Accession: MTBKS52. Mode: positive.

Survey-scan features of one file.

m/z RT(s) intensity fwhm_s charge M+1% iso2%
555.289 806 1.5e1 5 - - -
144.986 806 1.2e1 6 - - -
869.466 806 1.2e1 4 - - -
165.990 806 2.0e1 10 - - -
482.394 806 1.5e1 5 - - -
154.966 806 1.1e1 4 - - -
110.019 807 2.5e1 25 - - -
182.967 807 2.5e1 5 - - -
101.074 807 1.8e1 10 - - -
139.989 808 6.8e1 68 - - -
491.160 808 2.1e1 4 - - -
140.962 808 1.6e1 5 - - -
145.956 808 2.6e1 8 - - -
443.336 808 2.3e1 6 - - -
101.007 808 1.2e1 4 - - -
158.964 809 2.2e1 7 - - -
509.279 810 3.9e1 5 - - -
141.984 810 3.2e1 7 - - -
271.601 811 1.1e1 6 - - -
491.275 812 6.3e1 8 - - -
948.511 812 1.2e1 4 - - -
473.261 812 5.6e1 6 - - -
532.355 812 2.9e1 7 - - -
1023.440 812 2.0e1 3 - - -
565.189 812 1.4e1 7 - - -
509.285 813 5.3e1 6 - - -
100.506 813 3.8e1 5 - - -
339.291 813 2.7e1 4 - - -
512.211 813 2.0e1 4 - - -
521.223 813 2.0e1 6 - - -
506.247 813 4.1e1 4 - - -
578.193 813 3.5e1 4 - - -
300.980 813 2.3e1 5 - - -
1021.450 814 5.3e1 4 - - -
269.097 814 1.5e1 4 - - -
422.359 814 1.1e1 6 - - -
506.257 814 4.3e1 7 - - -
182.961 814 3.3e1 7 - - -
528.331 814 3.0e1 3 - - -
600.412 814 1.6e1 5 - - -
290.610 815 6.0e1 11 - - -
917.513 815 4.3e1 14 1 44 -
338.278 815 2.8e1 8 - - -
141.956 815 2.5e1 12 - - -
140.998 815 3.2e1 5 - - -
539.681 815 2.2e1 5 - - -
1503.695 815 1.5e1 5 - - -
639.115 816 2.8e1 3 - - -
532.346 816 2.7e1 5 - - -
893.479 816 2.1e1 5 1 76 -
713.194 816 2.1e1 5 - - -
482.401 816 1.7e1 5 - - -
732.556 816 1.2e1 3 - - -
780.305 816 1.1e1 6 - - -
537.186 816 5.2e1 11 - - -
270.597 816 3.0e1 8 - - -
243.886 816 2.5e1 3 - - -
165.986 816 1.3e1 5 - - -
269.967 816 1.2e1 6 - - -
917.497 817 3.8e1 5 1 64 -
291.105 817 2.3e1 2 - - -
536.189 817 3.7e1 4 - - -
421.347 817 1.9e1 3 - - -
269.088 817 1.7e1 5 - - -
685.105 818 1.3e1 4 - - -
140.993 819 3.2e1 4 - - -
443.329 819 2.9e1 3 - - -
144.982 819 1.4e1 4 - - -
137.964 819 1.3e1 6 - - -
641.097 819 1.2e1 3 - - -
182.965 819 2.5e1 4 - - -
113.016 820 2.8e1 18 - - -
338.272 820 2.1e1 4 - - -
100.011 820 1.7e1 16 - - -
418.236 820 1.6e1 3 - - -
271.090 820 3.3e1 3 - - -
633.402 820 1.4e1 4 - - -
535.280 820 1.2e1 4 - - -
538.185 820 1.1e1 5 - - -
186.977 821 3.4e1 7 - - -
529.394 821 1.7e1 6 - - -
101.007 821 1.4e1 3 - - -
966.521 821 1.9e1 2 - - -
165.992 822 1.9e1 11 - - -
113.963 822 1.5e1 6 - - -
111.520 822 5.3e1 75 - - -
101.070 822 2.0e1 10 - - -
263.238 823 3.8e1 10 - - -
290.605 823 2.3e1 3 - - -
142.990 823 1.6e1 6 - - -
154.969 824 1.4e1 3 - - -
243.887 824 3.7e1 3 - - -
115.964 824 2.6e1 9 - - -
491.163 825 3.0e1 8 - - -
277.213 825 2.5e1 4 - - -
335.255 826 1.4e1 5 - - -
482.331 826 3.0e1 3 - - -
607.254 826 2.8e1 4 - - -
223.994 826 2.1e1 3 - - -
457.233 827 2.0e1 6 - - -
795.531 827 1.4e1 4 - - -
141.986 827 3.9e1 8 - - -
112.517 827 3.5e1 36 - - -
418.250 827 1.9e1 8 - - -
790.583 827 1.7e1 7 - - -
113.968 828 2.0e1 5 - - -
138.976 828 1.4e1 8 - - -
512.419 829 2.1e1 4 - - -
312.254 829 1.7e1 5 - - -
617.424 829 1.5e1 8 - - -
165.987 830 2.1e1 6 - - -
747.435 830 1.3e1 5 - - -
525.368 830 3.9e1 5 - - -
142.989 830 1.4e1 4 - - -
101.508 830 1.4e1 13 - - -
263.238 831 4.5e1 5 - - -
473.345 831 2.7e1 3 - - -
117.960 831 1.9e1 3 - - -
243.889 831 4.6e1 6 - - -
496.411 831 2.3e1 5 - - -
141.981 832 4.1e1 3 - - -
336.321 832 5.0e1 4 - - -
158.964 832 2.1e1 13 - - -
101.068 832 2.0e1 6 - - -
443.327 832 1.6e1 6 - - -
311.263 833 2.7e1 7 - - -
424.367 833 1.9e1 5 - - -
143.961 833 5.9e1 25 - - -
363.313 833 2.5e1 4 - - -
702.523 833 1.3e1 4 - - -
182.964 834 3.3e1 8 - - -
100.013 834 2.1e1 5 - - -
101.073 834 1.7e1 3 - - -
113.964 834 1.4e1 9 - - -
140.996 835 5.0e1 9 - - -
408.364 835 4.2e1 4 - - -
311.256 835 3.3e1 7 - - -
182.189 837 1.1e1 5 - - -
142.993 837 1.8e1 10 - - -
114.018 837 1.2e1 3 - - -
141.988 838 3.1e1 4 - - -
284.908 838 2.2e1 4 - - -
878.650 839 1.2e1 5 - - -
286.906 839 1.2e1 6 - - -
702.532 839 1.3e1 3 - - -
243.885 840 5.2e1 25 - - -
115.966 840 3.1e1 56 - - -
140.993 840 3.6e1 3 - - -
112.519 840 3.2e1 9 - - -
617.409 840 3.2e1 4 - - -
110.020 840 2.1e1 8 - - -
101.068 840 1.8e1 11 - - -
125.970 840 1.1e1 4 - - -
634.413 841 1.4e1 4 - - -
599.411 841 4.9e1 9 - - -
790.599 841 1.3e1 3 - - -
256.907 842 1.3e1 4 - - -
101.009 842 1.2e1 5 - - -
550.389 843 2.3e1 6 - - -
142.994 843 1.7e1 4 - - -
482.398 843 1.2e1 6 - - -
658.504 844 1.2e1 4 - - -
140.996 844 4.4e1 8 - - -
113.016 844 4.1e1 13 - - -
338.284 845 1.7e1 5 - - -
114.014 845 1.1e1 13 - - -
125.977 845 1.1e1 7 - - -
245.225 846 2.6e1 5 - - -
355.286 846 5.4e1 4 - - -
417.237 846 3.8e1 5 - - -
411.195 846 1.6e1 4 - - -
182.968 847 2.8e1 4 - - -
223.988 847 2.4e1 9 - - -
526.419 847 1.4e1 6 - - -
570.438 847 1.1e1 5 - - -
356.288 848 1.9e1 4 - - -
353.320 849 6.9e1 7 - - -
143.958 849 4.9e1 4 - - -
101.073 849 3.0e1 14 - - -
746.542 849 1.5e1 4 - - -
452.388 849 4.5e1 8 - - -
397.379 849 3.3e1 6 - - -
113.014 849 2.5e1 4 - - -
746.555 849 1.6e1 3 - - -
101.505 849 1.2e1 5 - - -
702.523 850 1.9e1 9 - - -
457.226 850 1.5e1 4 - - -
339.146 851 3.1e1 5 - - -
616.423 851 2.5e1 6 - - -
101.070 851 2.3e1 4 - - -
117.963 851 1.8e1 10 - - -
600.416 851 2.9e1 5 - - -
109.101 852 1.7e1 4 - - -
138.975 852 1.1e1 8 - - -
182.966 853 3.5e1 5 - - -
245.880 853 2.4e1 7 - - -
271.085 854 4.4e1 3 - - -
241.883 854 1.8e1 7 - - -
335.257 855 6.4e1 5 - - -
141.985 855 3.2e1 6 - - -
